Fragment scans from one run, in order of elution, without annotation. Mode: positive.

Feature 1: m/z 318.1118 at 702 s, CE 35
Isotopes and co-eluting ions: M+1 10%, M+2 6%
strong (>30%): 248.044 290.090 295.096 313.107
medium (5-30%): 230.033 254.033 270.065 272.080 288.075 318.112

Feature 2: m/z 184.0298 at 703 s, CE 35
strong (>30%): 137.998 155.007 156.008 161.014 179.024
medium (5-30%): 117.051 119.988 136.996 161.041 178.023

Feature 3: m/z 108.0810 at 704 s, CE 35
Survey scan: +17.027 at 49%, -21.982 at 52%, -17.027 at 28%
strong (>30%): 108.081
weak (<5%): 66.899 71.096 75.917 75.934 76.018 89.105

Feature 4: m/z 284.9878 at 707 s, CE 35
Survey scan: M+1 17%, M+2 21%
strong (>30%): 215.083
medium (5-30%): 51.916 60.893 63.926 128.954 158.069 192.990 272.122

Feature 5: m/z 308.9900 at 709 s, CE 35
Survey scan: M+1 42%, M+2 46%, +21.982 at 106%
strong (>30%): 192.990 211.000 216.005 234.016
medium (5-30%): 197.996 215.973 224.758 238.990 239.021 286.011

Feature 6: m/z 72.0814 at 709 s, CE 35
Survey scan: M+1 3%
strong (>30%): 72.081
medium (5-30%): 55.055 57.058

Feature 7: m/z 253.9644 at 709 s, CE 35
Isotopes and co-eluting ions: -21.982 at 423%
strong (>30%): 212.938 230.948 248.947
medium (5-30%): 231.074 249.085 253.965
weak (<5%): 85.109 160.957 185.947

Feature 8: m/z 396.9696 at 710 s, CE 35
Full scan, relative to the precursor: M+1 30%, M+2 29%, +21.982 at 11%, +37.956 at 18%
strong (>30%): 192.989 211.000 216.005 234.016
medium (5-30%): 75.086 187.806 196.169 370.898 380.060 380.300

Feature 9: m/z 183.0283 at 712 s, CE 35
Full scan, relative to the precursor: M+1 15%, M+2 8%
strong (>30%): 136.996 155.007 160.012 178.023
medium (5-30%): 110.072
weak (<5%): 118.986 136.000 154.010 166.134 183.028

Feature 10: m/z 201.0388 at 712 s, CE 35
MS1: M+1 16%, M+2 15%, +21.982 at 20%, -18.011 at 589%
strong (>30%): 136.959 136.996 154.969 155.006 160.012 178.023 195.988 196.012
medium (5-30%): 154.963 172.973

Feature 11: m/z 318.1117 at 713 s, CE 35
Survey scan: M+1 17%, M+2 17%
strong (>30%): 248.044 290.090 295.096 313.106
medium (5-30%): 254.033 270.064 272.043 272.080 288.075 318.111

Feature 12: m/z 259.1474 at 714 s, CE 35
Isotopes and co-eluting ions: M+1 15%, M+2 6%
strong (>30%): 212.976 235.992
medium (5-30%): 194.966 209.968 217.158
weak (<5%): 55.972 72.880 97.029 213.164 230.986

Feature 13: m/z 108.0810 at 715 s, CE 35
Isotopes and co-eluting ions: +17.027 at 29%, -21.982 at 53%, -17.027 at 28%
strong (>30%): 108.081
weak (<5%): 72.916 72.943 75.985 81.982 87.116

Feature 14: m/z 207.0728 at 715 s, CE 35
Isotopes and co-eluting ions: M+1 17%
strong (>30%): 143.030 198.971
medium (5-30%): 91.974 92.032 100.025 118.035 161.041 166.046 167.194

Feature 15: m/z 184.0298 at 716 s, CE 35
strong (>30%): 119.988 137.998 155.007 156.008 161.014 179.024
medium (5-30%): 135.061 136.046 136.996 161.041

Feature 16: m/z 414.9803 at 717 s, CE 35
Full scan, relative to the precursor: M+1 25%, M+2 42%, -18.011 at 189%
strong (>30%): 119.086 251.981 274.997
medium (5-30%): 77.955 92.931 151.896 298.258 332.187 334.005 344.884

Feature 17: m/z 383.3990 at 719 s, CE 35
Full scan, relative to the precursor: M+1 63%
strong (>30%): 71.011 218.754 218.766 223.921 248.947 266.958 290.925 305.814 308.935
medium (5-30%): 347.053

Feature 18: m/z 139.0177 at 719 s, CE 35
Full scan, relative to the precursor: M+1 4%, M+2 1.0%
strong (>30%): 56.966
medium (5-30%): 69.984 72.993 73.010 111.092 121.017 125.002 134.012

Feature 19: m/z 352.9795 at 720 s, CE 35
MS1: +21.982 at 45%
strong (>30%): 192.990 211.000 216.005 234.016 239.021
medium (5-30%): 62.050 88.027 130.160 198.843 326.886

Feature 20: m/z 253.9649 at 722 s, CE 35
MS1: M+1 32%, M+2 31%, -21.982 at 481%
strong (>30%): 212.938 230.949 248.947
medium (5-30%): 253.964
weak (<5%): 67.095 182.921 222.893 226.948 231.074 241.061

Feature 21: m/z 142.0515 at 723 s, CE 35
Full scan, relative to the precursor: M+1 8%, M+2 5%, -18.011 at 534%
strong (>30%): 136.996
medium (5-30%): 56.964 69.897 69.918 72.915 101.026 114.146 119.036 137.002 137.052

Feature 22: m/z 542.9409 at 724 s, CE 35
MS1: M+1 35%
strong (>30%): 214.140
medium (5-30%): 62.028 79.084 214.128 217.045 250.979 273.205 291.960 301.997 380.464

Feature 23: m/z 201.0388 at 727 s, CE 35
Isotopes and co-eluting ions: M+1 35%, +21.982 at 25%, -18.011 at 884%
strong (>30%): 136.959 136.997 154.969 155.007 160.012 178.023
medium (5-30%): 172.973 172.980 195.988 196.013

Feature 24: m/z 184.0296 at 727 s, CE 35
strong (>30%): 119.988 137.998 155.007 156.008 161.014 179.024
medium (5-30%): 117.051 136.045 136.996 161.041

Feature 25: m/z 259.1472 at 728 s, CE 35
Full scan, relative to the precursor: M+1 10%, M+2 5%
strong (>30%): 212.976 235.992
medium (5-30%): 72.921 209.968 212.961 217.159
weak (<5%): 61.933 149.192

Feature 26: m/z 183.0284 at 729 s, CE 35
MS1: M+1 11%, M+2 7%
strong (>30%): 136.996 155.007 160.012 178.023
medium (5-30%): 110.072 183.028
weak (<5%): 136.000 153.009 154.010 166.134

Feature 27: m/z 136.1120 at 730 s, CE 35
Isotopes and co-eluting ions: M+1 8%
strong (>30%): 136.112
weak (<5%): 121.089

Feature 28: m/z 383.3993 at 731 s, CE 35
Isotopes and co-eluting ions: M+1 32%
strong (>30%): 193.134 226.927 248.947 266.957 290.924 308.936 359.979 377.989
medium (5-30%): 183.971 376.387

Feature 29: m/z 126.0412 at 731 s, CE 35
strong (>30%): 101.025 102.022 103.026 119.036 120.033 121.015 121.036
medium (5-30%): 103.005 120.014 126.041

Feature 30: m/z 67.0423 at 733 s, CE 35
strong (>30%): 59.076 59.190 61.923 67.042

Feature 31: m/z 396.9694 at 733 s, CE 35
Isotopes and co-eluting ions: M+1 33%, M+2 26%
strong (>30%): 192.990 211.000 216.005 218.977 234.016
medium (5-30%): 67.091 69.918 72.914 94.946 241.247

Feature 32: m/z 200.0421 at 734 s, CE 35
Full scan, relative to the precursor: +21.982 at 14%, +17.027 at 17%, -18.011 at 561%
strong (>30%): 136.000 150.976 154.010 159.016 177.026 194.987
medium (5-30%): 85.048 152.974 155.093 176.952

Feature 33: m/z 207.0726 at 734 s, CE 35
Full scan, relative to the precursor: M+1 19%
strong (>30%): 143.030
medium (5-30%): 60.045 100.025 118.035 120.014 125.841 161.040 163.094 198.916 198.970

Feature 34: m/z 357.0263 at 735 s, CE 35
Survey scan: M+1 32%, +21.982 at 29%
strong (>30%): 264.042 286.894 289.995 304.904
medium (5-30%): 96.071 159.028 203.778 302.236 322.228 355.047

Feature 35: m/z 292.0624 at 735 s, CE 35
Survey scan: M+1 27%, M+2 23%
strong (>30%): 246.031 264.041 269.047 287.057
medium (5-30%): 228.020 269.014 292.063
weak (<5%): 200.025 202.041 218.036

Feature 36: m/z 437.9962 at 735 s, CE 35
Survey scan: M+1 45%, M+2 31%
strong (>30%): 274.959 274.997 363.012 415.054
medium (5-30%): 72.902 239.149 251.034 303.200 384.845 397.042

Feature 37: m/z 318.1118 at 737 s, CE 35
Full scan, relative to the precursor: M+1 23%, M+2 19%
strong (>30%): 248.044 290.090 295.096 313.106
medium (5-30%): 254.033 270.064 272.044 272.079 288.075 318.112

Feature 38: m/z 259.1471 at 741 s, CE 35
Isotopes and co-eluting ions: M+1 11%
strong (>30%): 212.976 218.036 235.992
medium (5-30%): 57.071 63.027 151.006 212.962 217.159 244.105 253.979

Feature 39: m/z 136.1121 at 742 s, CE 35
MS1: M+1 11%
strong (>30%): 136.112
weak (<5%): 121.089

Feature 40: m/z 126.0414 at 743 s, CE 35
strong (>30%): 101.025 102.022 103.026 119.036 120.033 121.015 121.036
medium (5-30%): 84.960 85.052 121.029

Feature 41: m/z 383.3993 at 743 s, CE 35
strong (>30%): 193.134 220.223 266.957 267.958 289.927 290.924 308.935 342.041 359.978 377.990

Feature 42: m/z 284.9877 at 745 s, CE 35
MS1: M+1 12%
strong (>30%): 67.087 85.056 195.126 197.092 208.789 210.999 231.174 262.009 268.200 275.183

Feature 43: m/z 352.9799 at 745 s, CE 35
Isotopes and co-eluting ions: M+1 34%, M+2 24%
strong (>30%): 192.990 211.000 214.043 216.006
medium (5-30%): 73.073 234.016 239.022 246.251 325.031 326.886

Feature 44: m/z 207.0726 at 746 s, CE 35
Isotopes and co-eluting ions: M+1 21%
strong (>30%): 143.030
medium (5-30%): 68.901 70.025 73.067 100.025 118.035 161.041 166.046 176.795 198.970

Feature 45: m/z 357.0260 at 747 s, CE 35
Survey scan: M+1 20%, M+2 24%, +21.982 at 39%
strong (>30%): 286.893 289.995 304.904
medium (5-30%): 69.954 84.960 133.952 135.940 246.031 264.041 287.057

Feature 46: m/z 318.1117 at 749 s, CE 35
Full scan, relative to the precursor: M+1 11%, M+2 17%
strong (>30%): 248.043 290.090 295.096 313.106
medium (5-30%): 230.033 254.033 270.064 272.080 288.075 318.112

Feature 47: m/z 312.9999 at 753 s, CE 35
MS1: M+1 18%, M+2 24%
strong (>30%): 91.055 134.999 149.023 153.009 158.015 176.026 199.041 218.047 304.917 307.938

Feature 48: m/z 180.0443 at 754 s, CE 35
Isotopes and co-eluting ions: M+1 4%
strong (>30%): 134.999 153.009 158.015 176.025
medium (5-30%): 116.988

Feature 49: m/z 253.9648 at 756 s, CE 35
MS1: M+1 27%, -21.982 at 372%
strong (>30%): 212.938 230.949 248.947
medium (5-30%): 253.965
weak (<5%): 67.089 89.863 117.012 125.856 241.135

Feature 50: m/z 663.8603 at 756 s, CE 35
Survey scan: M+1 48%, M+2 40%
strong (>30%): 270.917 288.927 306.937 327.079 439.203 495.266 551.329
medium (5-30%): 62.010 324.658 607.392

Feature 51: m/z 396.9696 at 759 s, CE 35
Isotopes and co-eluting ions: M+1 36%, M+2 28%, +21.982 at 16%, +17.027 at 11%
strong (>30%): 192.989 211.000 216.006 234.015 326.886 329.908
medium (5-30%): 239.020 359.749 370.898 378.452

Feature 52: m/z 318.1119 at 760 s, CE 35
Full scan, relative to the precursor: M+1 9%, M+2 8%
strong (>30%): 248.044 290.090 295.096 313.106
medium (5-30%): 254.033 270.064 272.044 272.080 288.075 318.112

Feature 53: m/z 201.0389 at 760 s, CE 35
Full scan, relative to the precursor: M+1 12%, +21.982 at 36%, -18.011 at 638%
strong (>30%): 136.959 136.997 139.016 154.969 155.007 160.012 178.023 195.988
medium (5-30%): 172.979 196.012

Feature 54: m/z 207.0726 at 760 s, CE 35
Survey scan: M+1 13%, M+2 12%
strong (>30%): 100.025 143.030 161.041 198.971
medium (5-30%): 59.073 69.896 118.035

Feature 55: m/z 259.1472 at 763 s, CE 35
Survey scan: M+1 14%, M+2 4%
strong (>30%): 212.976 235.992
medium (5-30%): 60.092 83.025 133.101 194.949 197.057 209.968 212.960 217.159

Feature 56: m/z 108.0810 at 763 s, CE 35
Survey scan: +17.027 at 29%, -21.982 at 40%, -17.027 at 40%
strong (>30%): 108.081
weak (<5%): 67.079 67.082 67.086 72.910 72.979 73.003

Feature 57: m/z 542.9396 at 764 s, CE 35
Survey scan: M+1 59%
strong (>30%): 214.268
medium (5-30%): 70.027 73.026 243.175 250.980 273.995 291.960 370.146 430.333 468.171

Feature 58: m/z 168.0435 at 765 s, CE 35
strong (>30%): 102.022 120.033 145.028 163.038
medium (5-30%): 84.012 122.012 140.022 143.048 163.020 168.044

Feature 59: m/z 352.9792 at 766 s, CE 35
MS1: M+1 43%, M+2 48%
strong (>30%): 192.989 211.000 216.005 234.016 239.022
medium (5-30%): 106.926 185.826 226.961 287.942 326.885

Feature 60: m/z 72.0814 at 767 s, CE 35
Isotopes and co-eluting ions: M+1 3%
strong (>30%): 72.081
medium (5-30%): 55.055 57.058
weak (<5%): 56.050

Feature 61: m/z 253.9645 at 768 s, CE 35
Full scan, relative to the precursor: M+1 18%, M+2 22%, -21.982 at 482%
strong (>30%): 212.938 230.949 248.947
medium (5-30%): 216.055 216.067 253.965
weak (<5%): 69.878 72.972 72.975 205.789

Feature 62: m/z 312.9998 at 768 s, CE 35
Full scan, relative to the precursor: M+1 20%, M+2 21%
strong (>30%): 91.055 149.023 153.009 158.015 176.025 199.042 286.906
medium (5-30%): 134.999 221.280 307.938

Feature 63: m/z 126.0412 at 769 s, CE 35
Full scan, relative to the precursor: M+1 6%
strong (>30%): 101.025 102.022 103.026 119.036 120.033 121.015 121.036
medium (5-30%): 103.019 113.109 120.014

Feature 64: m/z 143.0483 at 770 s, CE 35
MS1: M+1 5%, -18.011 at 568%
strong (>30%): 60.958 137.998
medium (5-30%): 60.951 86.976 102.022 119.988 120.023 120.032 124.159 136.046

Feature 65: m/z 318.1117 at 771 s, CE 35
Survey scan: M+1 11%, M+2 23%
strong (>30%): 248.044 290.090 295.096 313.106
medium (5-30%): 254.033 270.064 272.043 272.079 288.075 318.112

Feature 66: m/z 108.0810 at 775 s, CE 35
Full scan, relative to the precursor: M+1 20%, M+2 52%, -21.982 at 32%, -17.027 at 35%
strong (>30%): 108.081
weak (<5%): 100.136 103.941

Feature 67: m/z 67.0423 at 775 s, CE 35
strong (>30%): 50.922 67.042

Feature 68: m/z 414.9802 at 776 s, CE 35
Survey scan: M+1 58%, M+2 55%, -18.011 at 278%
strong (>30%): 119.086 226.952 251.981 274.960
medium (5-30%): 125.864 166.001 186.088 218.174 274.999 316.310

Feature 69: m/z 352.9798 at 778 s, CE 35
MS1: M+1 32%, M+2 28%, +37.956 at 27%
strong (>30%): 192.989 211.000 214.125 214.138 216.005 234.016 239.021
medium (5-30%): 92.021 122.989 131.074

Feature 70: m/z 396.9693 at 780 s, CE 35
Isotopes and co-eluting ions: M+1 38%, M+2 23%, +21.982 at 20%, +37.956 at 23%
strong (>30%): 192.989 211.000 211.036 216.006 234.016 370.898
medium (5-30%): 159.038 276.960 298.836

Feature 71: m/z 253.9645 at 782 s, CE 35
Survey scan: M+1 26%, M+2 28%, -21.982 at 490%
strong (>30%): 212.938 230.949 248.947
medium (5-30%): 253.965
weak (<5%): 71.000 73.938 128.922 240.929

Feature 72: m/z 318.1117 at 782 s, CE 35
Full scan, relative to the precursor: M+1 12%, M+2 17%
strong (>30%): 248.044 290.090 295.096 313.106
medium (5-30%): 254.033 270.064 272.044 272.080 288.074 318.111

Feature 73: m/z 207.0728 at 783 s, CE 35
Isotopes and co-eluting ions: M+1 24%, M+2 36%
strong (>30%): 100.025 143.030
medium (5-30%): 64.925 69.941 89.018 118.035 161.041 166.046 184.056 198.970

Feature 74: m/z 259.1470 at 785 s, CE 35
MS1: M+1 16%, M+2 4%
strong (>30%): 212.976 235.992
medium (5-30%): 57.071 191.958 209.968 212.961 213.164 217.159 217.767 253.979

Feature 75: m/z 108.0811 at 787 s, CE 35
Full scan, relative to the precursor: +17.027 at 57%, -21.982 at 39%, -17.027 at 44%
strong (>30%): 108.081
weak (<5%): 66.016 70.025 73.036

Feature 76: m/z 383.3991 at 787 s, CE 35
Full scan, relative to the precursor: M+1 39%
strong (>30%): 193.134 266.957 290.924 308.935
medium (5-30%): 159.981 242.831 267.957 282.934 289.973 307.940

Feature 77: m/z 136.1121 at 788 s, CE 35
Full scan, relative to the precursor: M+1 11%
strong (>30%): 136.112
weak (<5%): 121.089

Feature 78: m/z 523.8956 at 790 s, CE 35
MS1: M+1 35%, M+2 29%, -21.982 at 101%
strong (>30%): 272.962 386.898
medium (5-30%): 73.071 121.039 256.009 327.678

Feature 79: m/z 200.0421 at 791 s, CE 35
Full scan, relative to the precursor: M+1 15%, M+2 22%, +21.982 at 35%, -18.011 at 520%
strong (>30%): 136.000 150.977 152.974 154.010 159.016 177.027 194.987
medium (5-30%): 82.974 113.108 134.999

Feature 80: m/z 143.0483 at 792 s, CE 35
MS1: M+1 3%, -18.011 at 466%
strong (>30%): 100.112 118.035 119.988 137.998
medium (5-30%): 60.958

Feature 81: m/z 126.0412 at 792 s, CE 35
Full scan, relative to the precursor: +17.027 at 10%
strong (>30%): 101.025 102.022 103.026 119.036 120.033 121.015 121.036
medium (5-30%): 103.005 121.030 126.041

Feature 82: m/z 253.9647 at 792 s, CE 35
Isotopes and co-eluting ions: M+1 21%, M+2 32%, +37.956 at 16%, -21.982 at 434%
strong (>30%): 212.938 230.949 248.947
medium (5-30%): 204.160 219.865 253.965
weak (<5%): 103.847 158.947 167.816 227.133

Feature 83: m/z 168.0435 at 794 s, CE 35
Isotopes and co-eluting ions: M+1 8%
strong (>30%): 102.022 120.033 122.012 145.028 163.038
medium (5-30%): 125.038 140.022 143.048 163.020 168.044

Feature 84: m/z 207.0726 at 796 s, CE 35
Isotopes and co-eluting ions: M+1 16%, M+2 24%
strong (>30%): 143.030
medium (5-30%): 87.112 100.025 114.986 118.035 122.104 153.105 161.041 166.040 198.971

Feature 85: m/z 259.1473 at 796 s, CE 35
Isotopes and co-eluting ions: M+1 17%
strong (>30%): 212.976 216.054 235.992
medium (5-30%): 81.910 190.956 209.968 212.961 216.067 231.175 235.979

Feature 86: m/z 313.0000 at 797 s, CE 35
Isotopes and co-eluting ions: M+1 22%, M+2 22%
strong (>30%): 91.055 134.999 149.023 153.009 158.015 176.025 199.042 217.925 286.907 304.917

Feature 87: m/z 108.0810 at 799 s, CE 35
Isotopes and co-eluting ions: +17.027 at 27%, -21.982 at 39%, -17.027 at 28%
strong (>30%): 108.081
weak (<5%): 61.889 80.967 105.955

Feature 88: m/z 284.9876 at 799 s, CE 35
strong (>30%): 215.029
medium (5-30%): 69.895 72.890 72.916 102.069 112.100 253.979

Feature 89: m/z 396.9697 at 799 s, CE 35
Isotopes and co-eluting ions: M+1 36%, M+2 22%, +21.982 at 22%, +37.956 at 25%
strong (>30%): 211.000 214.874 214.887
medium (5-30%): 83.043 192.989 216.005 234.015 239.021 326.887 370.897

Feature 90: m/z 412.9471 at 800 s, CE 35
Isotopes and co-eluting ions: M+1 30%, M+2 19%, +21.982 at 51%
strong (>30%): 214.048
medium (5-30%): 66.969 73.050 208.967 234.968 252.978 255.125 272.962 293.958 392.226

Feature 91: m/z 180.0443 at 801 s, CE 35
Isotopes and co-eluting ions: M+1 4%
strong (>30%): 134.999 153.009 158.015 176.025
medium (5-30%): 116.989

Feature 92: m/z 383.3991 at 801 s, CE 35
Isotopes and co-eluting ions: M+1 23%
strong (>30%): 266.958 290.923 308.934
medium (5-30%): 193.134 225.011 248.946 267.957 282.935 354.189 379.842

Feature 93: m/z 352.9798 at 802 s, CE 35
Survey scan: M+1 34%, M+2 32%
strong (>30%): 192.989 211.000 214.243 214.256 216.006 234.016
medium (5-30%): 72.991 73.099 239.022 326.887

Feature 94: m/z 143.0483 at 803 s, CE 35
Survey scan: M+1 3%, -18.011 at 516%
strong (>30%): 60.958 100.113 102.022 118.035 119.988 120.024 120.033 137.998
medium (5-30%): 78.060 89.916

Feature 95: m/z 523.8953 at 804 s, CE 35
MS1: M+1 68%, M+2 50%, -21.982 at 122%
strong (>30%): 216.164 272.962
medium (5-30%): 72.919 101.116 145.190 159.091 216.151 272.066 295.308

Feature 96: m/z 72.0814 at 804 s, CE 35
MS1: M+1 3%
strong (>30%): 72.081
medium (5-30%): 55.055 57.058

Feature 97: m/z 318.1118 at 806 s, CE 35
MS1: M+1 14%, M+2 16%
strong (>30%): 248.044 290.090 295.096 313.106
medium (5-30%): 215.084 254.033 270.064 272.080 288.075 318.112

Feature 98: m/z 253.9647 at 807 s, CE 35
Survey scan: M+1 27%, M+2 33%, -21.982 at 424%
strong (>30%): 212.938 230.949 248.947
medium (5-30%): 253.965
weak (<5%): 61.907 233.135

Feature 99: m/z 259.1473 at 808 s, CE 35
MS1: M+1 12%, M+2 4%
strong (>30%): 212.976 235.992
medium (5-30%): 83.083 158.977 171.158 173.132 209.967 212.961 217.159 231.174

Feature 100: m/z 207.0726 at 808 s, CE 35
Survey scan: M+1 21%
strong (>30%): 100.025 118.035 143.030 161.041
medium (5-30%): 52.919 98.909 113.130 198.971 202.015

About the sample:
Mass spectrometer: Q Exactive
Sample: latitude and longitude as deposited: 48.15 N, 123.01 W; treatment: unamended control (no labelled homarine); setting: Puget Sound seawater, 8 m depth, summer; material: marine particulate matter on filter; time: 0 hours; method: HILIC positive mode DDA
Data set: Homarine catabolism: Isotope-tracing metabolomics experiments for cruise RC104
